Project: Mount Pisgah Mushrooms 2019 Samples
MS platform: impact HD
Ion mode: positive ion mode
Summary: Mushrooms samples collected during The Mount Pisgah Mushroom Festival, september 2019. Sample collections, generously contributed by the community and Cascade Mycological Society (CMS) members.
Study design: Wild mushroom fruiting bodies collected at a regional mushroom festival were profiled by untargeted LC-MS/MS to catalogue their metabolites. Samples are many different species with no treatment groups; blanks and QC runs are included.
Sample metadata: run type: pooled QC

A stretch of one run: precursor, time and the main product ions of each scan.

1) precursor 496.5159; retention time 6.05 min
vs >50%:
408.414
s 15-50%:
406.397	409.417	477.475	479.491	496.516
m 4-15%:
236.130	407.397	410.423	478.477	480.492	494.498
w <4%:
72.050	112.087	137.109	256.248	408.481	425.438

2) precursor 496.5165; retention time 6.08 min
vs >50%:
408.415
s 15-50%:
406.399	409.417	479.489	494.501	496.514
m 4-15%:
72.051	236.139	407.403	425.437	477.478	478.480	480.491
w <4%:
256.249	267.150	422.430	423.430	426.445

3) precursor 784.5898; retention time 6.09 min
vs >50%:
184.054
m 4-15%:
185.056	599.502	600.507	699.556	700.558	784.593
w <4%:
86.030	207.981

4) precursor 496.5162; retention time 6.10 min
vs >50%:
408.413	496.517
s 15-50%:
406.397	409.416	479.490	480.497
m 4-15%:
236.133	407.405	408.366	422.430	423.432	425.440	477.474	478.477	494.499
w <4%:
72.051	95.056	184.052

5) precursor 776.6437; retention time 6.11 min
vs >50%:
776.641
s 15-50%:
184.055	514.407
m 4-15%:
86.030	144.077	146.961	207.980	236.133	496.401	498.373	515.411	575.504	597.477	599.501	628.509	629.515	721.478	774.623

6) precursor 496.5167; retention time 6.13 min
vs >50%:
408.413
s 15-50%:
406.397	409.418	477.480	479.489	496.514
m 4-15%:
72.050	236.132	407.402	423.427	425.439	480.495	494.504
w <4%:
112.086	121.073	337.264	478.482	481.495

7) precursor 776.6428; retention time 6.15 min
vs >50%:
776.643
s 15-50%:
184.053	514.409
m 4-15%:
146.959	236.133	496.395	498.376	515.411	575.503	597.485	599.506	628.516	629.523	721.482	774.589
w <4%:
86.030	480.372	499.377

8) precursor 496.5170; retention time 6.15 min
vs >50%:
406.397	408.414
s 15-50%:
236.133	409.415	477.472	479.489	480.494	494.499	496.515
m 4-15%:
72.051	154.989	407.403	422.432	423.434	425.441	478.474	480.361
w <4%:
337.263

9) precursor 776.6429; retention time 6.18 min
vs >50%:
776.646
s 15-50%:
184.055	514.408
m 4-15%:
236.135	496.402	498.380	499.379	515.409	575.497	597.485	599.503	628.516	687.561	721.476
w <4%:
86.030	146.961	185.059	774.585

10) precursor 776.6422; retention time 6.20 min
vs >50%:
776.644
s 15-50%:
184.054	498.372	514.407
m 4-15%:
146.959	236.133	480.363	499.379	515.412	575.495	599.501	687.553	721.481
w <4%:
337.267	496.395	576.510	686.543	774.626

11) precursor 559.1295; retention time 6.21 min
vs >50%:
559.129
m 4-15%:
357.058
w <4%:
223.046	224.047	225.030	227.023	267.990	301.052	355.057	356.062	358.059	359.048	373.088	557.367	557.414

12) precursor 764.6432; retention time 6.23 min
vs >50%:
764.643
s 15-50%:
500.391	674.543	761.612
m 4-15%:
184.054	236.133	482.380	498.374	501.396	502.407	576.506	577.518	673.539	675.545	687.572	762.622
w <4%:
503.411	578.519

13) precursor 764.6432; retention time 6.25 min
vs >50%:
764.643
s 15-50%:
500.392	502.406	674.544	761.612
m 4-15%:
184.054	236.134	482.378	498.376	501.394	577.518	673.538	675.547	687.576	762.625
w <4%:
503.409	576.507	578.522

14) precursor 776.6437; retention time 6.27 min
vs >50%:
776.643
s 15-50%:
184.054	498.376	514.410
m 4-15%:
185.058	236.133	496.395	515.405	575.495	576.503	597.489	599.498	687.560	688.564	689.510	721.480	774.609
w <4%:
687.518

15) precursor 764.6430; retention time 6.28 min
vs >50%:
764.643
s 15-50%:
500.393	502.407	674.543
m 4-15%:
184.055	236.133	482.382	498.376	501.395	577.518	673.538	675.547	761.612	762.625
w <4%:
484.395	503.412	576.506	687.573

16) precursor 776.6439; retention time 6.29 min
vs >50%:
184.054	776.642
s 15-50%:
514.407
m 4-15%:
146.959	185.057	236.135	480.369	496.408	498.374	499.375	515.419	575.504	576.499	597.482	599.507	687.562	721.473	774.630

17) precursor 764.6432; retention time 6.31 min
vs >50%:
764.643
s 15-50%:
500.391	674.542
m 4-15%:
184.054	236.134	482.379	498.375	501.395	502.406	503.410	577.518	673.538	675.548	687.573	761.611	762.623
w <4%:
576.508	578.524

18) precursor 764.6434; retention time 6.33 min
vs >50%:
764.643
s 15-50%:
500.392	502.405	674.541	761.613
m 4-15%:
184.054	236.133	482.380	498.375	501.396	503.410	576.504	577.516	673.537	675.547	762.623
w <4%:
499.376	687.575

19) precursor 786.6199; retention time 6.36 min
vs >50%:
184.054
s 15-50%:
699.555
m 4-15%:
185.057	599.505	700.558	784.591	786.623
w <4%:
124.976	207.981	600.506	603.536	712.584

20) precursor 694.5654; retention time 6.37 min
vs >50%:
599.502
s 15-50%:
263.224	337.265	600.507
m 4-15%:
95.056	109.074	123.092	158.060	194.084	245.210	264.226	340.275	364.271	432.325	575.502	597.482	601.513	694.561

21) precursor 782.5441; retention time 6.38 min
vs >50%:
184.054
m 4-15%:
185.057	207.980	599.505	600.507	699.557	700.558
w <4%:
86.030	124.975

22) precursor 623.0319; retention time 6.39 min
vs >50%:
540.004	623.031
s 15-50%:
393.963	455.985	475.991	477.985	558.016
m 4-15%:
289.932	331.946	351.949	391.971	413.968	415.967	457.979	541.002
w <4%:
353.950

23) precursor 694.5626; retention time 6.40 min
vs >50%:
599.502
s 15-50%:
263.222	337.265	364.277	600.506
m 4-15%:
95.056	97.074	123.091	154.988	158.060	194.083	340.274	432.327	456.327	575.499	576.504	601.510	694.565

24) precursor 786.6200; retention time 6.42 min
vs >50%:
184.054
s 15-50%:
699.554	786.622
m 4-15%:
185.057	599.499	600.504	700.561	784.590
w <4%:
207.979	603.533	712.586	713.595

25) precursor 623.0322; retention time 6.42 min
vs >50%:
540.002	623.031
s 15-50%:
393.963	455.982	475.991	477.986	558.015
m 4-15%:
289.928	290.915	331.946	333.941	351.950	373.956	413.969	415.966	457.984	541.005
w <4%:
456.984

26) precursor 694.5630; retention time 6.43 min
vs >50%:
599.502
s 15-50%:
263.224	337.264	364.276	600.507
m 4-15%:
81.039	95.057	154.990	158.059	194.083	245.212	340.274	432.327	456.324	575.501	597.486	601.511	694.564

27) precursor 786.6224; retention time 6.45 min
vs >50%:
184.054
s 15-50%:
699.555	786.624
m 4-15%:
185.056	599.504	600.506	700.559	784.590
w <4%:
207.981	603.531	701.562	712.582

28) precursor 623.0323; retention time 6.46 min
vs >50%:
540.003	623.031
s 15-50%:
455.984	475.989	477.985	558.016
m 4-15%:
289.928	291.928	331.943	351.951	352.936	393.966	413.974	415.966	457.977	478.984	541.006
w <4%:
269.925

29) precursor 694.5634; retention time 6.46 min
vs >50%:
599.502
s 15-50%:
158.059	194.083	263.223	337.264	364.276	432.325	600.508
m 4-15%:
95.058	109.074	123.093	154.987	340.274	456.327	575.501	597.482	601.510	694.565

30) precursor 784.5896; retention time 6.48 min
vs >50%:
184.054
s 15-50%:
699.554
m 4-15%:
185.056	207.982	599.501	600.507	700.556	784.588
w <4%:
603.532	712.585	782.570

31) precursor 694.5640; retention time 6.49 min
vs >50%:
599.503
s 15-50%:
263.221	337.265	364.278	432.324	600.506
m 4-15%:
95.057	109.076	123.091	154.988	158.059	176.072	194.085	340.274	456.328	575.503	597.483	694.562

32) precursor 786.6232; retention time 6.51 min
vs >50%:
184.054
s 15-50%:
699.554	786.623
m 4-15%:
185.057	599.501	600.511	700.561	784.590
w <4%:
207.981	603.534	701.564	712.587

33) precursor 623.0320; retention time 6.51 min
vs >50%:
540.003	623.033
s 15-50%:
393.963	477.984	558.015
m 4-15%:
287.935	289.931	291.926	331.944	351.949	413.973	415.966	455.983	457.973	475.990	541.008
w <4%:
352.935	478.983

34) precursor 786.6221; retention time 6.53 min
vs >50%:
184.054
s 15-50%:
699.554	786.625
m 4-15%:
185.057	207.979	599.505	600.507	603.536	700.560	712.586	784.588
w <4%:
701.564	713.587

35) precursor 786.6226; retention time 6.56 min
vs >50%:
184.054
s 15-50%:
699.554	786.623
m 4-15%:
185.057	599.502	603.534	700.558	712.586	784.591
w <4%:
124.974	207.980	600.504	604.538	701.564	713.585

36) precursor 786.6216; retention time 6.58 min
vs >50%:
184.054
s 15-50%:
699.556	786.624
m 4-15%:
185.057	599.503	600.503	603.535	700.560	784.593
w <4%:
207.982	701.560	712.588	713.592

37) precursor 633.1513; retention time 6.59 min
vs >50%:
633.150
m 4-15%:
236.133	357.060	498.377
w <4%:
123.018	223.046	227.025	237.140	283.042	286.000	286.997	299.058	355.064	356.065	372.096	474.370	630.490	631.453

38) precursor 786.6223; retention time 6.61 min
vs >50%:
184.054
s 15-50%:
699.555	700.559	786.625
m 4-15%:
185.057	207.980	599.507	701.563	712.587	784.591
w <4%:
86.066	528.423	600.505	603.537	713.592

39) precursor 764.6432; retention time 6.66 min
vs >50%:
764.643
s 15-50%:
500.392
m 4-15%:
236.134	482.382	498.377	501.395	502.407	674.542	761.614	762.623
w <4%:
184.054	483.383	484.396	499.378	503.411	577.516	673.537	675.545

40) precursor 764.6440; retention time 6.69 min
vs >50%:
764.644
s 15-50%:
500.392
m 4-15%:
236.134	482.381	498.377	501.395	502.407	674.544	761.615	762.625
w <4%:
144.079	184.054	483.384	484.396	499.379	503.412	577.517	675.545

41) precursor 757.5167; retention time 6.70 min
vs >50%:
184.054	673.540
s 15-50%:
575.501	599.503	674.544
m 4-15%:
185.059	498.377	573.486	576.502	577.517	600.505	671.523	675.548	686.573	687.579
w <4%:
236.133	417.293	601.512

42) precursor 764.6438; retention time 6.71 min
vs >50%:
764.644
s 15-50%:
500.392
m 4-15%:
236.134	482.381	498.377	501.394	502.406	674.542	761.612	762.623
w <4%:
144.079	184.055	483.382	484.397	499.379	503.408	577.516	578.523

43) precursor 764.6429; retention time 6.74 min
vs >50%:
764.643
s 15-50%:
500.391
m 4-15%:
236.134	482.381	498.375	501.395	502.407	674.542	761.612	762.625
w <4%:
184.054	237.138	483.384	484.395	499.380	503.412	577.518	673.540

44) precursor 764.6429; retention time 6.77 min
vs >50%:
764.643
s 15-50%:
500.391
m 4-15%:
236.134	482.381	498.375	501.394	502.406	674.542	761.614	762.623
w <4%:
144.079	184.053	480.366	483.382	484.395	499.379	503.409	577.515

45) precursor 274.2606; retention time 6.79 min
vs >50%:
274.261
s 15-50%:
233.118	256.250
m 4-15%:
88.046	91.023	105.043	106.060	155.064	159.090	191.068	204.070	205.087	212.220	218.100	230.233	232.188

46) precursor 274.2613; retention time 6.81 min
vs >50%:
274.261
s 15-50%:
191.066	256.249
m 4-15%:
70.036	91.026	105.042	106.059	115.028	117.044	155.063	179.064	205.079	218.073	233.118	257.250

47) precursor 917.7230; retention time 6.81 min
vs >50%:
917.726
m 4-15%:
184.055	319.213	599.489	600.506	621.485	637.487	638.486	760.612	915.714
w <4%:
277.205	301.200	365.096	575.491	599.530	603.533	622.491	764.636

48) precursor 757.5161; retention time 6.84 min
vs >50%:
184.054	673.539
s 15-50%:
599.503
m 4-15%:
185.058	263.222	337.265	498.372	500.387	575.502	576.502	577.516	600.507	671.522	674.542	686.571
w <4%:
236.135	601.510	757.526

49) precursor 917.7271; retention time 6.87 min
vs >50%:
917.725
m 4-15%:
184.054	319.214	599.501	600.506	637.485	638.486	760.611	915.705
w <4%:
337.266	365.089	501.390	575.507	597.489	601.515	621.492	761.605	780.547

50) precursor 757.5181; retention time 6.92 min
vs >50%:
184.054	673.539
s 15-50%:
575.503	599.502
m 4-15%:
185.056	236.132	263.222	337.265	498.377	500.392	576.502	577.517	597.487	600.506	601.511	671.518	674.542	686.569

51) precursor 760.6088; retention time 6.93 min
vs >50%:
184.054	500.391	760.608
s 15-50%:
236.134	482.381	498.377	501.395	502.406	599.503	673.539	674.544
m 4-15%:
144.080	480.367	503.412	575.502	577.517	600.506	686.571

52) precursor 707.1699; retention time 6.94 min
vs >50%:
707.170
m 4-15%:
208.099	355.061	357.059	446.342	470.345
w <4%:
116.045	223.046	299.049	356.065	359.018	378.290	447.350	471.342	551.325	674.610	705.464	705.505

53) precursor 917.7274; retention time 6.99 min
vs >50%:
917.725
m 4-15%:
184.054	319.215	575.503	599.500	621.478	637.475	638.481	760.620	914.691	915.712
w <4%:
179.086	597.501	598.489	600.506	747.478	827.611	915.585

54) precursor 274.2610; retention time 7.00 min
vs >50%:
274.261
s 15-50%:
106.060
m 4-15%:
88.047	102.063	105.043	117.044	155.064	191.066	203.068	205.084	218.092	233.121	254.230	256.251	257.254	272.133

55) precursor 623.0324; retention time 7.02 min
vs >50%:
540.004	623.032
s 15-50%:
393.965	455.986	475.989	477.984	558.013
m 4-15%:
289.931	291.926	331.943	351.953	413.971	415.963	457.976	541.005
w <4%:
311.936	395.964	476.994

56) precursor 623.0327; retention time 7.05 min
vs >50%:
540.006	623.031
s 15-50%:
393.961	475.988	477.987	558.016
m 4-15%:
289.932	290.916	331.943	353.950	395.961	413.969	415.964	455.982	457.978	476.991	478.984	541.003

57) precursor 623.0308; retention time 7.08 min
vs >50%:
540.004	623.032
s 15-50%:
393.964	477.984	558.016
m 4-15%:
290.915	311.935	331.942	351.953	353.947	413.969	415.965	455.984	457.983	475.991	541.013
w <4%:
269.923	289.932

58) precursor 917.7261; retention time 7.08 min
vs >50%:
917.725
m 4-15%:
184.057	319.215	599.497	621.485	637.484	638.481
w <4%:
97.071	317.199	502.394	575.504	597.484	598.492	622.484	719.625	760.606	897.584	915.727

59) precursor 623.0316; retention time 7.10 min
vs >50%:
540.004	623.032
s 15-50%:
393.963	475.990	477.985	558.014
m 4-15%:
289.931	331.944	349.959	351.953	353.950	413.971	415.968	455.985	457.977	541.009	559.014	621.423

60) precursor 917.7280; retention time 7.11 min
vs >50%:
917.727
m 4-15%:
319.212	441.296	637.486	915.705
w <4%:
184.052	337.269	437.187	597.495	599.496	603.528	621.485	638.482	719.459	750.544	751.537	760.510	760.605

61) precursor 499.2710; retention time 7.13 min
vs >50%:
499.270
s 15-50%:
236.134
m 4-15%:
123.017	240.254	283.250	496.509	497.268	497.374	497.506
w <4%:
86.066	184.957	212.221	230.231	258.267	311.133	337.273	365.097	480.368

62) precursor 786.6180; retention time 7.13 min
vs >50%:
184.054
s 15-50%:
699.554	786.620
m 4-15%:
185.057	207.979	700.555	712.582	784.592
w <4%:
528.428	599.500	600.510	603.535	701.560	713.593	783.592

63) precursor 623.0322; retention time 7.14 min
vs >50%:
540.003	623.031
s 15-50%:
393.962	455.979	475.990	477.986	558.014
m 4-15%:
309.937	331.945	351.949	411.975	413.968	415.967	456.989	457.982	541.006

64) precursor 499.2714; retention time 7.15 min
vs >50%:
499.271
m 4-15%:
236.133
w <4%:
95.056	123.055	184.869	212.223	237.140	240.254	255.217	283.249	313.106	408.414	437.258	496.517	497.372	497.513

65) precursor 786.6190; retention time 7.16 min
vs >50%:
184.054
s 15-50%:
699.556	786.621
m 4-15%:
185.057	207.980	700.558	712.586	784.596
w <4%:
498.380	528.422	599.506	600.505	603.528	697.541	701.556	713.588

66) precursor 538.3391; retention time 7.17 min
vs >50%:
253.027	309.094	365.161	499.272
s 15-50%:
256.250	282.268	299.294	310.096	366.164	500.277
m 4-15%:
254.032	281.281	283.268	284.283	311.284	367.164	383.169	421.223

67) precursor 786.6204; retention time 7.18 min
vs >50%:
184.054
s 15-50%:
699.554	700.556	786.623
m 4-15%:
185.056	207.979	528.427	701.564	712.584	784.592
w <4%:
86.068	236.134	498.377	599.507	600.508	603.538	713.592	783.563

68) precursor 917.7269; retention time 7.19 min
vs >50%:
917.727
m 4-15%:
319.218	601.514	637.476	638.487	915.711
w <4%:
135.096	184.055	317.199	365.094	438.191	575.504	597.488	600.491	635.454	639.482	760.486	861.630

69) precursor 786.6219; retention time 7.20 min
vs >50%:
184.054
s 15-50%:
699.557	700.557	786.622
m 4-15%:
185.057	599.498	701.562	712.586	784.599
w <4%:
124.977	207.982	417.290	528.422	600.511	697.547	713.587	727.547	783.582

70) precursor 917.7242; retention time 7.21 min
vs >50%:
917.726
m 4-15%:
319.213	599.502	637.480	638.486	915.727
w <4%:
123.021	135.092	176.046	184.054	317.195	575.509	598.486	600.513	602.519	621.490	635.463	760.601

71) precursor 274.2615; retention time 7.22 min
vs >50%:
274.261
s 15-50%:
88.046	105.043	233.116	256.250
m 4-15%:
106.062	117.042	191.065	203.066	204.079	205.082	215.072	218.093	230.242	231.079	254.233	272.243

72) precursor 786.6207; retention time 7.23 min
vs >50%:
184.054
s 15-50%:
699.556	786.623
m 4-15%:
185.057	207.982	528.423	700.558	712.586	784.599
w <4%:
498.381	599.500	600.504	603.538	701.562	713.590	783.192	783.596	784.197

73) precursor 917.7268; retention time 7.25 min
vs >50%:
917.727
m 4-15%:
319.217	637.481	638.485	915.704
w <4%:
109.075	261.209	263.223	301.203	422.759	575.506	598.496	599.504	600.526	615.505	621.485	635.472	916.215

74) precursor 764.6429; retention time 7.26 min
vs >50%:
764.643
s 15-50%:
500.392	502.407
m 4-15%:
236.134	482.380	498.378	501.395	503.410	761.615	762.625
w <4%:
144.080	184.054	237.138	480.364	483.384	484.397	499.380	674.541
